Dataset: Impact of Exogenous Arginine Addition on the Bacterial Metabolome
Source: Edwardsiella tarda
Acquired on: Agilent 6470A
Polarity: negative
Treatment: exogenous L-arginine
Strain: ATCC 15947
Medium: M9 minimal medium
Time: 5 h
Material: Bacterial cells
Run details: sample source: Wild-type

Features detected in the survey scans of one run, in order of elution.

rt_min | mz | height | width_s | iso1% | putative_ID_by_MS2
8.43 | 100.932 | 1.2e7 | 11 | - |
8.44 | 628.209 | 5.8e6 | 5 | 29 |
8.44 | 560.221 | 1.2e7 | 5 | 23 |
8.45 | 492.234 | 7.0e7 | 5 | 22 |
8.46 | 524.171 | 9.4e6 | 4 | 31 |
8.46 | 871.484 | 8.0e6 | 3 | 38 |
8.47 | 424.247 | 1.3e9 | 4 | 20 |
8.47 | 227.201 | 3.4e7 | 4 | 14 |
8.47 | 849.502 | 2.9e7 | 3 | 44 |
8.47 | 106.062 | 1.5e7 | 4 | - |
8.47 | 106.064 | 6.1e6 | 4 | - |
8.47 | 875.518 | 2.6e7 | 3 | 45 |
8.47 | 100.932 | 1.2e7 | 4 | - |
8.47 | 897.500 | 5.8e6 | 4 | 47 |
8.49 | 550.187 | 5.3e6 | 5 | 38 |
8.50 | 112.565 | 9.8e6 | 3 | - |
8.51 | 450.262 | 8.4e8 | 5 | 24 |
8.51 | 253.217 | 5.5e7 | 5 | 16 |
8.51 | 901.533 | 9.9e6 | 4 | 41 |
8.52 | 455.241 | 1.3e8 | 5 | 23 |
8.52 | 518.249 | 5.0e7 | 5 | 26 |
8.52 | 586.237 | 8.5e6 | 5 | 25 |
8.52 | 654.225 | 4.7e6 | 5 | 24 |
8.52 | 112.568 | 3.4e6 | 3 | - |
8.53 | 612.315 | 1.5e7 | 5 | 33 | C27H51NO12P-
8.53 | 523.228 | 4.5e6 | 4 | 24 |
8.57 | 180.972 | 7.8e6 | 11 | 4 |
8.57 | 309.174 | 5.1e6 | 7 | 15 |
8.61 | 112.984 | 5.2e7 | 32 | - |
8.61 | 248.960 | 1.3e7 | 10 | - |
8.61 | 174.955 | 1.1e7 | 10 | 4 |
8.61 | 316.947 | 1.0e7 | 11 | - |
8.61 | 242.943 | 4.3e6 | 10 | 5 |
8.65 | 381.204 | 1.1e7 | 6 | 18 |
8.68 | 100.932 | 1.4e7 | 10 | - |
8.68 | 654.225 | 5.2e6 | 7 | 31 |
8.68 | 311.168 | 4.8e6 | 11 | 20 | C17H27O3S-
8.68 | 518.250 | 7.3e7 | 6 | 25 |
8.68 | 586.237 | 1.1e7 | 7 | 25 |
8.69 | 923.515 | 7.5e6 | 4 | 49 |
8.70 | 131.943 | 6.1e6 | 97 | - |
8.70 | 450.263 | 1.9e9 | 5 | 21 |
8.70 | 253.217 | 4.4e7 | 5 | 16 |
8.70 | 901.534 | 4.0e7 | 3 | 47 |
8.70 | 112.566 | 2.1e7 | 5 | - |
8.70 | 550.187 | 1.1e7 | 4 | 33 |
8.70 | 112.568 | 7.8e6 | 5 | - |
8.70 | 438.262 | 4.9e6 | 5 | 25 |
8.70 | 112.816 | 4.4e6 | 5 | - |
8.70 | 117.927 | 4.2e6 | 3 | - |
8.70 | 451.302 | 3.7e6 | 5 | - |
8.78 | 455.242 | 9.2e7 | 6 | 25 |
8.78 | 523.228 | 3.8e6 | 5 | 25 |
8.80 | 353.200 | 4.0e6 | 6 | 20 |
8.81 | 242.943 | 3.8e6 | 16 | - |
8.82 | 120.315 | 3.6e6 | 5 | - |
8.83 | 481.257 | 3.5e8 | 5 | 25 |
8.83 | 549.244 | 1.3e7 | 5 | 27 |
8.83 | 120.314 | 3.9e6 | 2 | - |
8.85 | 626.331 | 1.5e7 | 6 | 35 | C28H53NO12P-
8.86 | 381.204 | 9.2e6 | 7 | 20 | C17H34O7P-
8.91 | 438.262 | 9.1e6 | 5 | 23 |
8.94 | 227.201 | 4.9e7 | 7 | 17 |
8.95 | 395.220 | 4.3e8 | 6 | 20 | C18H36O7P-
8.95 | 463.208 | 3.2e7 | 6 | 21 | C19H37NaO9P-
8.95 | 407.220 | 3.1e7 | 6 | 20 | C19H36O7P-
8.95 | 531.195 | 4.0e6 | 6 | 25 |
8.98 | 116.069 | 4.9e6 | 2 | - |
9.01 | 117.927 | 3.8e6 | 18 | - |
9.02 | 533.268 | 1.9e7 | 6 | - |
9.02 | 668.240 | 3.9e6 | 7 | - |
9.03 | 267.233 | 1.4e8 | 4 | 19 |
9.03 | 116.072 | 9.1e6 | 4 | - |
9.03 | 116.919 | 6.5e6 | 52 | - |
9.04 | 464.278 | 2.3e9 | 4 | 22 |
9.04 | 532.265 | 7.4e7 | 6 | - |
9.04 | 929.565 | 4.1e7 | 4 | 50 | C44H87N2O14P2-
9.04 | 116.069 | 2.6e7 | 4 | - |
9.04 | 564.202 | 1.2e7 | 4 | 39 |
9.04 | 951.546 | 6.0e6 | 4 | 50 | C44H86N2NaO14P2-
9.04 | 116.320 | 5.8e6 | 4 | - |
9.05 | 461.298 | 8.5e6 | 4 | - |
9.05 | 131.943 | 6.8e6 | 21 | - |
9.05 | 600.253 | 8.8e6 | 6 | - |
9.05 | 534.271 | 3.4e6 | 6 | - |
9.06 | 478.293 | 1.7e7 | 4 | 25 |
9.06 | 117.927 | 4.0e6 | 11 | - |
9.07 | 626.331 | 4.4e7 | 5 | 33 |
9.07 | 522.283 | 3.5e6 | 5 | - | C24H45NO9P-
9.10 | 481.257 | 2.9e8 | 7 | 28 |
9.10 | 549.244 | 8.5e6 | 5 | 29 | C23H43NaO11P-
9.10 | 120.314 | 3.4e6 | 7 | - |
9.14 | 452.279 | 1.1e8 | 5 | 25 |
9.14 | 255.232 | 7.3e6 | 4 | 16 |
9.14 | 596.320 | 5.7e6 | 5 | 29 |
9.15 | 407.220 | 2.5e7 | 6 | 22 | C19H36O7P-
9.15 | 520.265 | 8.0e6 | 4 | 23 |
9.15 | 395.220 | 2.8e8 | 7 | 21 | C18H36O7P-
9.15 | 463.208 | 1.7e7 | 5 | 24 | C19H37NaO9P-
9.16 | 116.919 | 5.5e6 | 4 | - |
9.19 | 116.069 | 1.0e7 | 2 | - |
9.20 | 489.222 | 1.6e7 | 3 | - | C21H39NaO9P-
9.21 | 668.240 | 3.5e6 | 10 | - |
9.22 | 130.943 | 6.4e7 | 50 | - |
9.22 | 115.919 | 5.8e7 | 153 | - |
9.22 | 100.932 | 1.7e7 | 16 | - |
9.22 | 493.256 | 3.6e6 | 4 | 35 |
9.22 | 860.506 | 3.4e6 | 5 | 36 |
9.23 | 117.927 | 5.0e6 | 6 | - |
9.23 | 105.311 | 3.4e6 | 8 | - |
9.24 | 951.546 | 6.8e6 | 5 | 50 | C44H86N2NaO14P2-
9.24 | 465.312 | 4.1e6 | 5 | - |
9.25 | 464.278 | 3.5e9 | 5 | 21 |
9.25 | 421.236 | 7.0e8 | 8 | 26 | C20H38O7P-
9.25 | 929.565 | 1.1e8 | 4 | 51 | C44H87N2O14P2-
9.25 | 253.217 | 8.5e7 | 8 | 18 |
9.25 | 267.233 | 7.5e7 | 5 | 19 |
9.25 | 116.069 | 3.9e7 | 5 | - |
9.25 | 564.202 | 2.9e7 | 4 | 34 |
9.25 | 886.522 | 2.8e7 | 5 | 49 |
9.25 | 116.072 | 1.6e7 | 5 | - |
9.25 | 461.298 | 1.1e7 | 4 | - |
9.25 | 116.320 | 8.3e6 | 5 | - |
9.25 | 105.309 | 7.8e6 | 8 | - |
9.25 | 1394.849 | 6.2e6 | 4 | 85 |
9.25 | 116.323 | 3.4e6 | 5 | - |
9.26 | 521.159 | 5.4e6 | 4 | - |
9.26 | 196.037 | 3.6e6 | 5 | - |
9.28 | 492.272 | 5.2e6 | 7 | 29 |
9.28 | 464.216 | 5.2e6 | 3 | 25 |
9.28 | 421.202 | 4.5e6 | 8 | - |
9.29 | 293.179 | 3.9e6 | 9 | - |
9.29 | 532.265 | 5.7e7 | 9 | 26 |
9.29 | 464.104 | 7.0e6 | 2 | - |
9.30 | 600.253 | 7.6e6 | 9 | 27 |
9.30 | 435.209 | 5.5e6 | 7 | 25 |
9.32 | 522.283 | 3.7e6 | 5 | 36 | C24H45NO9P-
9.33 | 478.293 | 5.3e7 | 8 | 26 |
9.35 | 452.279 | 1.5e8 | 5 | 28 |
9.35 | 520.265 | 1.0e7 | 5 | 25 |
9.35 | 255.232 | 3.8e6 | 5 | 15 |
9.47 | 421.236 | 7.6e8 | 7 | 20 |
9.47 | 489.223 | 4.2e7 | 7 | 23 | C21H39NaO9P-
9.47 | 557.211 | 5.3e6 | 8 | 24 |
9.47 | 625.199 | 3.7e6 | 7 | 25 |
9.47 | 105.311 | 3.6e6 | 7 | - |
9.48 | 105.309 | 8.1e6 | 7 | - |
9.53 | 421.270 | 5.4e6 | 3 | - |
9.55 | 478.295 | 1.1e8 | 5 | 28 |
9.55 | 546.281 | 7.2e6 | 5 | 27 |
9.59 | 495.273 | 1.6e8 | 7 | 30 |
9.59 | 563.260 | 6.2e6 | 7 | - |
9.61 | 267.233 | 4.1e6 | 8 | 19 |
9.66 | 112.984 | 6.1e7 | 24 | - |
9.71 | 115.920 | 4.7e7 | 4 | - |
9.76 | 452.278 | 1.1e7 | 7 | 22 |
9.78 | 582.529 | 4.9e6 | 23 | 20 |
9.79 | 483.273 | 1.5e7 | 7 | 24 |
9.82 | 130.943 | 4.3e7 | 9 | - |
9.82 | 581.526 | 1.3e7 | 22 | - |
9.87 | 375.275 | 1.1e7 | 5 | 23 |
9.88 | 506.288 | 3.4e6 | 7 | 28 |
9.89 | 492.311 | 8.6e7 | 5 | 30 |
9.89 | 560.297 | 6.9e6 | 4 | 26 |
9.90 | 295.264 | 5.6e6 | 5 | 19 |
9.96 | 495.273 | 1.6e8 | 8 | 29 |
9.96 | 563.260 | 7.7e6 | 7 | 26 |
10.00 | 112.985 | 6.8e7 | 4 | - |
10.03 | 112.984 | 7.1e7 | 33 | - |
10.07 | 116.920 | 7.5e6 | 15 | - |
10.08 | 509.287 | 1.5e7 | 6 | 27 |
10.09 | 483.272 | 1.9e7 | 6 | 24 |
10.09 | 560.297 | 1.6e7 | 5 | 27 |
10.10 | 492.310 | 2.1e8 | 5 | 30 |
10.10 | 108.813 | 7.2e6 | 5 | - |
10.10 | 295.263 | 4.2e6 | 4 | 22 |
10.11 | 267.233 | 7.2e7 | 9 | 19 |
10.11 | 108.813 | 8.7e6 | 7 | - |
10.12 | 435.252 | 7.4e8 | 8 | 22 | C21H40O7P-
10.12 | 503.239 | 5.4e7 | 9 | 24 |
10.12 | 571.226 | 1.0e7 | 10 | 23 |
10.12 | 108.815 | 3.5e6 | 7 | - |
10.13 | 130.943 | 5.7e7 | 26 | - |
10.15 | 639.214 | 5.7e6 | 10 | - |
10.19 | 480.309 | 4.5e6 | 5 | 27 |
10.20 | 506.288 | 3.7e6 | 10 | 26 | C24H45NO8P-
10.25 | 115.919 | 6.0e7 | 32 | 0 |
10.35 | 423.253 | 5.6e7 | 7 | 23 |
10.35 | 491.239 | 5.9e6 | 7 | 21 |
10.36 | 130.943 | 5.8e7 | 17 | - |
10.36 | 116.920 | 8.2e6 | 19 | - |
10.39 | 108.813 | 6.0e6 | 5 | - |
10.41 | 255.233 | 9.3e6 | 8 | 17 |
10.42 | 435.252 | 6.0e8 | 9 | 22 | C21H40O7P-
10.42 | 323.220 | 7.0e6 | 5 | 18 | C17H32NaO4-
10.42 | 108.813 | 6.9e6 | 8 | - |
10.43 | 503.240 | 5.6e7 | 11 | 25 |
10.43 | 571.226 | 1.3e7 | 10 | 25 |
10.43 | 707.202 | 3.7e6 | 11 | 27 |
10.44 | 639.214 | 6.9e6 | 11 | 29 |
